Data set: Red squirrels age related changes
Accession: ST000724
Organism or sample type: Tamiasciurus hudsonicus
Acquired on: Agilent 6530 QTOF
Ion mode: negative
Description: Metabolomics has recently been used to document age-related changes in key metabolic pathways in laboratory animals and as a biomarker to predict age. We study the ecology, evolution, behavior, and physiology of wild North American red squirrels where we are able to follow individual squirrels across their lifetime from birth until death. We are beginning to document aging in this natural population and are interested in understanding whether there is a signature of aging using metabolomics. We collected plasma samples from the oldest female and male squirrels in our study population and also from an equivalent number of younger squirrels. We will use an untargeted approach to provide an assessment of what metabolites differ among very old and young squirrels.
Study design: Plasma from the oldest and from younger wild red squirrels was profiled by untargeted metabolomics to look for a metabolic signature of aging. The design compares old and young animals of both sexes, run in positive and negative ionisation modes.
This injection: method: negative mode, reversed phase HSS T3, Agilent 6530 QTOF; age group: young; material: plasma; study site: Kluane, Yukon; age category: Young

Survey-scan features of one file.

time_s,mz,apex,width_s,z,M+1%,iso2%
107,174.079,1.7e3,12,-,-,-
108,403.049,3.0e3,17,-,-,-
108,379.084,2.3e3,18,-,-,-
109,207.085,5.5e3,6,1,16,-
109,183.034,2.7e3,12,-,-,-
110,393.102,7.4e3,5,1,23,-
110,227.904,1.9e3,10,-,-,-
110,219.077,3.2e3,11,-,-,-
110,283.096,2.0e3,7,-,-,-
111,677.087,2.7e3,10,1,34,-
111,85.030,1.8e3,7,-,-,-
111,318.062,2.0e3,9,-,-,-
112,282.084,7.6e3,7,-,-,-
112,145.052,3.0e3,11,-,-,-
112,593.113,9.1e3,6,1,29,35
112,129.019,6.5e3,8,1,9,-
112,586.141,4.3e3,5,1,32,46
112,617.093,2.0e3,9,-,-,-
113,825.217,1.2e4,4,1,37,11
113,550.165,6.7e3,5,1,29,8
113,847.199,5.8e3,4,1,35,13
113,432.114,5.6e3,4,1,25,8
113,571.130,4.8e3,5,-,-,-
113,655.103,4.8e3,6,1,22,17
113,357.101,3.7e3,10,1,19,-
113,205.035,3.3e3,8,-,-,-
113,818.245,2.9e3,4,1,47,-
113,803.235,2.9e3,4,1,53,14
113,573.126,2.7e3,5,-,-,-
113,625.120,2.7e3,7,1,37,-
113,572.141,2.5e3,5,-,-,-
113,413.131,2.2e3,5,1,22,-
113,427.915,2.2e3,9,-,-,-
113,268.220,2.1e3,6,-,-,-
113,391.939,1.8e3,7,1,38,62
113,615.095,5.1e3,8,-,-,-
113,304.890,3.4e3,6,-,-,-
113,182.046,2.7e3,5,-,-,-
113,428.126,2.0e3,6,-,-,-
113,388.025,1.7e3,16,-,-,-
115,197.054,5.4e3,15,1,17,-
115,209.070,1.9e3,11,-,-,-
115,261.998,1.8e3,8,-,-,-
115,160.044,4.4e3,6,-,-,-
115,210.044,2.3e3,3,-,-,-
116,292.140,3.5e3,13,1,21,-
117,195.810,5.1e3,14,-,-,-
117,324.073,1.7e3,4,-,-,-
118,199.804,3.6e3,9,-,-,-
118,319.067,1.7e3,9,-,-,-
118,197.808,7.4e3,13,-,-,-
118,255.822,7.3e3,31,-,-,-
118,188.092,2.8e3,19,-,-,-
119,387.003,9.4e3,6,1,17,8
119,213.889,2.1e3,18,-,-,-
119,157.012,2.2e3,16,-,-,-
120,257.819,6.7e3,23,1,9,-
121,232.976,2.5e3,10,-,-,-
122,165.036,1.8e3,10,-,-,-
123,164.946,3.9e3,19,-,-,-
123,173.081,1.9e3,5,-,-,-
123,205.839,2.4e3,17,-,-,-
123,207.836,2.3e3,15,-,-,-
124,259.816,2.2e3,33,-,-,-
126,140.986,1.9e3,37,-,-,-
126,112.986,1.2e4,39,-,-,-
127,131.034,7.6e3,4,-,-,-
127,203.055,3.8e3,4,-,-,-
128,251.078,1.7e3,8,-,-,-
128,274.002,5.6e3,7,-,-,-
128,145.051,3.5e3,5,1,13,-
129,215.034,3.9e3,28,-,-,-
130,191.024,3.1e3,5,-,-,-
131,177.022,2.3e3,7,-,-,-
131,277.085,2.1e3,11,-,-,-
131,129.019,3.4e3,6,-,-,-
132,147.065,6.1e3,7,1,8,-
132,85.030,2.1e3,5,-,-,-
133,210.038,3.8e3,4,-,-,-
133,302.893,2.7e3,4,1,17,98
133,262.000,1.9e3,5,-,-,-
133,191.019,3.0e3,16,-,-,-
133,200.009,2.3e3,5,-,-,-
134,265.036,2.4e3,6,-,-,-
134,275.064,5.4e3,9,-,-,-
134,133.050,1.8e3,14,-,-,-
135,190.050,8.2e3,10,-,-,-
135,141.017,2.6e3,6,-,-,-
135,253.066,1.9e3,10,-,-,-
136,113.021,2.9e3,4,-,-,-
136,171.065,2.4e3,15,-,-,-
137,171.066,2.7e3,5,-,-,-
138,235.031,1.7e3,8,-,-,-
139,225.061,2.2e3,15,-,-,-
139,253.069,2.1e3,8,-,-,-
139,232.974,1.9e3,7,-,-,-
140,164.944,2.5e3,16,-,-,-
140,207.056,2.0e3,2,-,-,-
140,172.999,3.4e3,14,-,-,-
140,232.977,2.1e3,12,-,-,-
